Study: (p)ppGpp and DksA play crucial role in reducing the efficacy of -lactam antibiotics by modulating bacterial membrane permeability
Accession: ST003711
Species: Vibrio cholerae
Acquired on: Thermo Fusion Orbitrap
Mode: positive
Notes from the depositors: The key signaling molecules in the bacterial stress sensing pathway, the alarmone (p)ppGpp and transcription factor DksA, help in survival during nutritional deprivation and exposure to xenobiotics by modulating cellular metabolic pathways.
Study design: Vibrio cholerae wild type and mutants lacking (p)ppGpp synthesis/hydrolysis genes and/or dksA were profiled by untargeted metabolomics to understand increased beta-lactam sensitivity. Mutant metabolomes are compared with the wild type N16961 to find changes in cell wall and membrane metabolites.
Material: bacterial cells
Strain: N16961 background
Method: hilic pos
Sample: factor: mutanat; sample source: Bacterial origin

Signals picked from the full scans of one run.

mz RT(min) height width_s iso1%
393.2861 0.46 2.3e5 18 -
393.2861 0.75 3.2e5 12 22
603.4035 0.87 7.2e5 9 -
545.3505 0.90 1.6e6 9 33
492.3240 0.90 1.1e6 7 30
525.2532 0.90 7.0e5 9 30
475.2973 0.90 3.6e5 7 29
417.1263 0.90 3.1e5 9 -
513.2531 0.90 1.4e5 7 -
533.3500 0.90 1.4e5 7 48
520.3552 0.90 1.0e5 5 -
504.3240 0.93 6.0e6 7 31
532.3551 0.93 7.2e5 7 28
487.2973 0.93 4.1e5 9 29
460.2939 0.93 2.5e5 7 23
336.3109 0.93 2.2e5 7 18
416.2677 0.93 2.1e5 7 17
358.2410 0.93 1.9e5 7 -
403.1107 0.93 1.8e5 11 21
380.3371 0.93 1.4e5 7 -
750.1883 0.93 1.4e5 7 46
344.2254 0.93 1.2e5 7 -
424.3633 0.93 1.1e5 7 -
468.3897 0.93 1.0e5 7 -
389.0949 0.93 8.7e4 9 19
678.5071 0.93 8.3e4 7 49
481.2233 0.93 8.1e4 7 -
764.5437 0.96 1.4e6 9 44
759.4574 0.96 5.8e5 7 42
785.4729 0.96 3.4e5 5 41
575.5035 0.96 2.7e5 9 40
757.4419 0.96 1.8e5 7 39
738.5283 0.99 2.4e6 7 43
736.5124 0.99 7.7e5 7 41
549.4879 0.99 6.3e5 7 40
721.5016 0.99 2.7e5 7 41
547.4722 0.99 1.8e5 7 40
710.4968 0.99 1.3e5 7 -
712.5128 0.99 1.1e5 7 -
670.4678 1.02 4.1e5 7 -
711.4952 1.02 1.9e5 5 -
578.0396 1.02 8.4e4 7 113
112.8958 1.05 9.5e4 9 -
392.2547 1.08 4.1e5 7 -
398.2414 1.08 3.2e5 7 23
449.3487 1.08 2.8e5 11 31
409.2808 1.08 2.7e5 7 23
427.2467 1.08 1.6e5 7 -
512.5038 1.08 1.4e5 7 -
759.1830 1.08 1.3e5 7 -
407.3013 1.08 9.4e4 5 -
540.5350 1.08 8.8e4 7 -
393.2861 1.11 1.1e8 7 22
376.2597 1.11 2.2e7 7 23
768.5381 1.11 1.6e7 7 47
846.4418 1.11 5.7e6 5 50
414.2155 1.11 5.6e6 9 -
789.4670 1.11 2.4e6 7 43
434.3125 1.11 1.8e6 9 26
751.5112 1.11 1.4e6 7 47
828.4193 1.11 9.6e5 5 55
281.1384 1.11 8.6e5 9 13
421.3173 1.11 8.0e5 11 24
437.1934 1.11 6.0e5 7 20
468.3895 1.11 3.6e5 7 31
512.4156 1.11 3.5e5 5 21
496.4207 1.11 3.1e5 7 22
526.4313 1.11 3.0e5 7 -
584.4731 1.11 2.8e5 11 34
540.4467 1.11 2.7e5 7 -
424.3635 1.11 2.7e5 7 26
482.4049 1.11 2.6e5 7 -
628.4992 1.11 2.6e5 5 26
773.4932 1.11 2.4e5 7 -
570.4574 1.11 2.3e5 5 -
441.7881 1.11 2.2e5 7 39
438.3790 1.11 2.0e5 7 -
452.3944 1.11 1.8e5 7 21
391.2235 1.11 1.7e5 7 -
395.3651 1.11 1.6e5 7 -
380.3368 1.11 1.5e5 7 -
809.5645 1.11 1.4e5 7 -
489.3183 1.11 1.1e5 9 17
394.3519 1.11 1.0e5 7 -
445.2929 1.11 9.7e4 7 -
517.3495 1.11 9.1e4 5 -
446.2531 1.11 8.4e4 5 -
432.2382 1.14 5.2e7 7 27
415.2117 1.14 3.5e7 7 28
453.1675 1.14 1.6e7 9 26
473.2647 1.14 4.9e6 11 28
867.3710 1.14 4.5e6 5 55
460.2693 1.14 1.5e6 11 29
119.0856 1.14 9.1e5 7 11
295.1176 1.14 4.1e5 7 18
397.2007 1.14 4.1e5 7 26
599.3901 1.14 3.7e5 9 40
556.4418 1.14 2.8e5 7 36
600.4679 1.14 2.5e5 7 -
135.0805 1.14 2.1e5 7 -
672.5255 1.14 1.9e5 7 -
644.4943 1.14 1.8e5 5 -
614.4835 1.14 1.7e5 7 -
688.5202 1.14 1.5e5 5 -
488.3007 1.14 1.4e5 7 27
702.5357 1.14 1.4e5 5 -
658.5097 1.14 1.4e5 7 -
732.5466 1.14 1.2e5 5 -
517.2794 1.14 1.1e5 7 -
526.3308 1.14 1.1e5 7 -
577.3713 1.14 1.1e5 7 -
746.5623 1.14 8.7e4 5 -
621.3972 1.14 8.2e4 7 -
526.3612 1.17 4.3e5 9 64
448.2330 1.17 1.5e5 9 -
244.2271 1.17 1.3e5 7 -
300.1988 1.17 1.1e5 7 -
351.2434 1.17 1.1e5 9 51
272.2584 1.17 9.9e4 7 -
511.3029 1.20 2.6e5 7 -
311.2581 1.20 1.8e5 5 -
493.2923 1.20 1.8e5 5 -
434.7801 1.20 1.7e5 9 48
238.0993 1.20 1.6e5 7 -
548.3742 1.20 1.2e5 9 65
447.2014 1.20 1.1e5 7 -
429.1910 1.20 9.1e4 9 -
506.2748 1.20 8.7e4 7 -
384.7723 1.22 5.9e6 7 47
485.2873 1.22 4.5e5 7 23
483.2717 1.22 4.2e5 7 -
467.2768 1.22 3.2e5 7 -
465.2612 1.22 2.5e5 7 23
456.7932 1.22 2.1e5 9 44
256.8505 1.22 2.0e5 7 44
521.2276 1.22 1.3e5 7 -
523.2433 1.22 1.3e5 5 -
629.4006 1.22 1.1e5 12 36
449.2663 1.22 9.2e4 7 -
447.2506 1.22 8.9e4 7 -
316.2120 1.25 2.5e6 7 17
406.7853 1.25 8.4e5 9 53
332.2795 1.25 1.2e5 7 -
812.5629 1.25 1.2e5 11 44
251.1853 1.25 1.1e5 9 -
315.2041 1.28 1.7e5 9 39
360.2381 1.28 8.1e4 12 22
290.2691 1.31 8.0e6 5 18
485.3587 1.31 5.0e6 7 29
304.2999 1.31 4.0e6 5 23
452.2773 1.31 3.0e6 5 23
243.1830 1.31 2.7e6 9 28
302.3055 1.31 2.4e6 7 19
454.2928 1.31 1.8e6 5 23
330.3367 1.31 1.4e6 5 21
690.5069 1.31 1.2e6 7 43
480.3085 1.31 1.2e6 5 25
688.4909 1.31 1.0e6 7 44
304.2483 1.31 8.9e5 5 17
716.5221 1.31 8.5e5 7 43
521.3351 1.31 6.9e5 7 28
343.2955 1.31 5.5e5 5 -
328.2595 1.31 4.4e5 5 -
529.3846 1.31 4.2e5 7 29
426.2615 1.31 4.2e5 5 23
585.3744 1.31 3.7e5 7 32
346.2224 1.31 3.7e5 7 14
351.2490 1.31 3.6e5 5 -
441.3435 1.31 3.3e5 5 -
346.3316 1.31 2.9e5 7 18
374.3629 1.31 2.7e5 5 25
356.3523 1.31 2.6e5 5 -
662.4754 1.31 2.2e5 5 -
334.2952 1.31 2.2e5 5 -
265.1961 1.31 2.1e5 7 25
490.2330 1.31 2.1e5 7 22
554.4275 1.31 1.8e5 5 -
584.3563 1.31 1.4e5 7 -
386.3126 1.31 1.4e5 5 -
476.3066 1.31 1.3e5 7 -
371.3269 1.31 1.3e5 5 -
492.2486 1.31 1.2e5 5 -
606.3694 1.31 1.1e5 7 66
358.3680 1.31 1.0e5 5 -
337.1048 1.31 9.7e4 5 -
555.3642 1.31 9.7e4 7 -
520.3326 1.31 9.2e4 7 -
442.3276 1.31 8.9e4 5 21
667.5116 1.31 8.3e4 5 -
564.3592 1.31 8.2e4 7 -
728.4629 1.31 8.0e4 7 -
694.4219 1.31 7.9e4 5 72
274.2741 1.34 6.4e6 7 17
318.3003 1.34 1.6e6 7 17
306.2639 1.34 4.4e5 7 18
362.7590 1.34 2.2e5 7 42
388.2541 1.34 1.5e5 7 -
432.2803 1.34 1.4e5 7 -
504.3480 1.34 1.2e5 7 42
344.2280 1.34 1.1e5 9 -
628.3826 1.34 9.5e4 7 -
540.3302 1.34 9.2e4 7 49
562.3433 1.34 8.9e4 7 -
650.3957 1.34 8.8e4 7 56
518.3170 1.34 8.5e4 7 -
566.4277 1.37 1.4e6 12 32
679.5115 1.37 8.4e5 11 39
604.3835 1.37 4.1e5 11 32
717.4674 1.37 2.5e5 9 40
792.5955 1.37 2.4e5 11 46
624.4806 1.37 2.3e5 9 31
453.8454 1.37 1.1e5 11 -
583.4542 1.37 9.9e4 16 30
737.5645 1.37 9.7e4 7 -
701.4935 1.37 9.3e4 9 47
453.3438 1.40 2.0e6 14 24
491.2995 1.40 6.2e5 12 24
378.2154 1.40 3.8e5 14 20
398.3126 1.40 3.3e5 11 22
511.3967 1.40 2.8e5 12 27
396.8016 1.40 1.9e5 9 48
470.3702 1.40 1.7e5 18 26
475.3255 1.40 1.7e5 11 26
588.4096 1.40 1.4e5 11 30
340.2597 1.43 1.4e6 18 19
285.2286 1.43 1.6e5 11 15
245.1860 1.43 1.4e5 16 13
174.1601 1.43 1.1e5 16 10
362.2414 1.43 8.9e4 12 22
298.0969 1.46 3.3e5 18 13
227.1754 1.46 3.2e5 14 15
265.1313 1.46 8.1e4 12 13
136.9402 1.49 1.2e5 25 -
296.1355 1.55 1.5e6 20 13
112.8958 1.55 2.1e5 19 -
349.0546 1.61 9.3e4 9 15
311.0987 1.64 6.6e5 18 13
192.1595 1.64 2.8e5 20 11
754.9257 1.64 1.1e5 11 -
137.0458 1.64 1.0e5 18 6
756.9229 1.64 9.8e4 9 -
752.9286 1.64 8.0e4 11 -
79.0214 1.67 4.6e5 18 3
168.0655 1.79 1.2e5 16 10
733.9962 1.82 3.1e5 54 -
735.9933 1.82 2.7e5 54 -
731.9991 1.82 2.6e5 54 -
730.0021 1.82 1.4e5 54 -
246.2429 1.85 1.3e6 18 15
265.1961 1.85 3.1e5 16 31
262.2377 1.90 1.0e5 19 16
218.2116 1.99 1.1e6 17 13
737.9904 2.05 1.5e5 54 7
362.7591 2.11 1.8e5 31 45
454.2929 2.11 8.9e4 12 24
452.2773 2.13 1.2e5 16 24
551.0618 2.25 1.9e5 33 -
550.0633 2.25 1.5e5 35 -
658.0668 2.25 9.4e4 39 -
552.0603 2.28 3.4e5 35 -
553.0588 2.28 2.9e5 33 -
554.0573 2.28 2.8e5 35 52
391.0535 2.28 1.9e5 35 -
395.0477 2.28 9.5e4 35 -
181.0376 2.28 8.1e4 35 -
285.0471 2.31 5.6e5 33 -
287.0441 2.31 3.6e5 33 -
336.0533 2.31 2.8e5 35 -
177.0435 2.31 2.4e5 37 -
179.0406 2.31 2.3e5 33 -
342.0444 2.31 2.0e5 37 -
605.0636 2.31 1.3e5 35 58
289.0411 2.31 1.1e5 33 -
713.0674 2.34 4.5e6 39 8
711.0704 2.34 3.8e6 39 8
717.0612 2.34 2.1e6 39 6
709.0733 2.34 1.9e6 39 8
338.0504 2.34 5.7e5 37 1
707.0759 2.34 4.7e5 39 6
283.0500 2.34 3.5e5 33 -
721.0549 2.34 2.6e5 39 5
446.0538 2.34 2.1e5 35 17
499.0570 2.34 2.0e5 35 -
393.0506 2.34 1.8e5 35 -
444.0568 2.34 1.6e5 35 24
874.0736 2.34 1.6e5 35 67
497.0600 2.34 1.6e5 35 -
501.0541 2.34 1.6e5 33 7
872.0765 2.34 1.3e5 35 -
660.0638 2.34 1.1e5 37 -
871.0780 2.34 8.2e4 35 -
873.0751 2.37 1.3e5 35 -
113.0347 2.43 1.6e5 7 -
245.0768 2.43 9.2e4 7 -
326.1095 2.46 4.8e5 27 13
137.0459 2.49 1.1e7 18 5
136.0620 2.49 9.3e5 12 4
273.0843 2.49 5.9e5 7 9
679.5116 2.49 2.4e5 9 37
269.1015 2.49 1.5e5 23 -
138.0429 2.49 1.4e5 19 5
252.1091 2.49 9.5e4 11 -
756.9227 2.49 8.9e4 7 -
754.9256 2.49 8.2e4 7 -
268.1042 2.52 8.1e6 23 11
124.0394 2.52 5.6e6 7 7
231.1704 2.52 4.8e5 7 13
404.1426 2.52 4.1e5 12 16
272.1003 2.52 2.0e5 11 10
384.7721 2.52 8.4e4 12 44
195.0989 2.52 8.3e4 12 -
112.8958 2.55 1.6e5 23 -
302.2074 2.55 1.4e5 7 17
175.0018 2.58 1.4e6 19 6
159.0278 2.63 1.6e5 19 6
331.1249 2.63 9.4e4 7 -
246.2065 2.66 5.5e5 9 13
291.0490 2.66 2.5e5 30 12
272.1856 2.66 1.4e5 12 18
356.9653 2.66 1.0e5 18 -
332.3313 2.69 5.6e5 9 24
332.2180 2.69 1.2e5 12 16
393.2860 2.72 2.6e5 7 -
364.0654 2.72 1.4e5 21 -
217.1547 2.72 1.2e5 7 -
288.1918 2.75 1.7e5 9 11
792.5956 2.75 1.1e5 23 42
293.1909 2.75 8.0e4 11 39
441.3323 2.81 2.6e5 12 27
221.1698 2.81 1.7e5 11 23
276.1079 2.84 7.3e6 7 12
314.0638 2.84 5.8e6 9 12
304.3000 2.84 3.7e6 9 23
589.1644 2.84 2.8e6 7 24
573.1904 2.84 1.7e6 7 25
334.1610 2.84 8.9e5 12 15
321.1657 2.84 7.7e5 11 14
298.0898 2.84 6.8e5 9 12
551.2082 2.84 6.2e5 7 25
352.0195 2.84 3.0e5 9 12
186.0761 2.84 2.4e5 7 8
627.1200 2.84 1.6e5 7 -
138.0550 2.84 1.2e5 7 8
543.2046 2.84 1.2e5 14 24
336.0456 2.84 1.2e5 9 11
346.2224 2.90 1.5e5 7 16
359.2289 2.90 1.4e5 12 17
302.1964 2.93 1.1e7 7 16
220.1181 2.93 5.5e5 9 -
258.1700 2.93 2.4e5 7 -
233.1496 2.96 3.3e5 7 11
402.2124 2.99 1.7e5 7 22
290.1711 2.99 1.5e5 7 -
345.2133 2.99 1.3e5 7 -
487.2875 2.99 1.2e5 7 24
314.2075 2.99 1.1e5 9 -
263.1391 2.99 8.7e4 7 -
139.0503 3.02 2.6e6 7 6
372.2494 3.02 5.8e5 7 21
259.1653 3.02 4.8e5 7 13
219.1340 3.02 2.6e5 7 9
297.1212 3.02 2.5e5 7 -
410.2053 3.02 1.9e5 7 18
317.2184 3.02 1.8e5 7 -
285.0830 3.02 1.6e5 7 11
245.1496 3.02 1.6e5 7 -
300.1919 3.02 1.3e5 7 18
323.0389 3.02 1.3e5 7 -
246.1449 3.02 1.1e5 7 -
283.1055 3.02 9.6e4 5 -
276.1555 3.02 8.3e4 9 -
153.0407 3.02 7.9e4 5 -
227.0429 3.05 3.3e5 7 -
189.0870 3.05 2.5e5 7 -
260.1605 3.05 2.4e5 9 11
229.1547 3.05 2.3e5 12 11
256.2999 3.05 1.8e5 7 -
430.3025 3.05 1.2e5 9 -
384.7722 3.05 1.2e5 9 46
334.1762 3.05 8.1e4 9 18
112.0507 3.08 1.0e6 20 5
258.2792 3.08 3.8e5 7 -
318.2792 3.08 2.0e5 7 23
358.2337 3.08 1.4e5 9 -
150.0065 3.08 1.0e5 18 6
162.0761 3.08 9.6e4 7 -
274.2741 3.08 7.9e4 9 -
223.0939 3.11 5.8e5 16 9
230.2480 3.14 1.3e6 5 16
320.2948 3.14 1.6e5 7 -
485.3334 3.14 1.5e5 14 24
288.2534 3.17 4.2e5 5 -
202.2166 3.17 3.0e5 5 -
130.1591 3.20 2.3e5 7 -
174.1853 3.20 1.7e5 7 -
244.2271 3.20 1.3e5 7 -
380.1313 3.23 4.9e5 11 15
380.9764 3.23 9.3e4 40 -
302.1961 3.28 2.5e5 11 17
385.3424 3.28 1.5e5 11 23
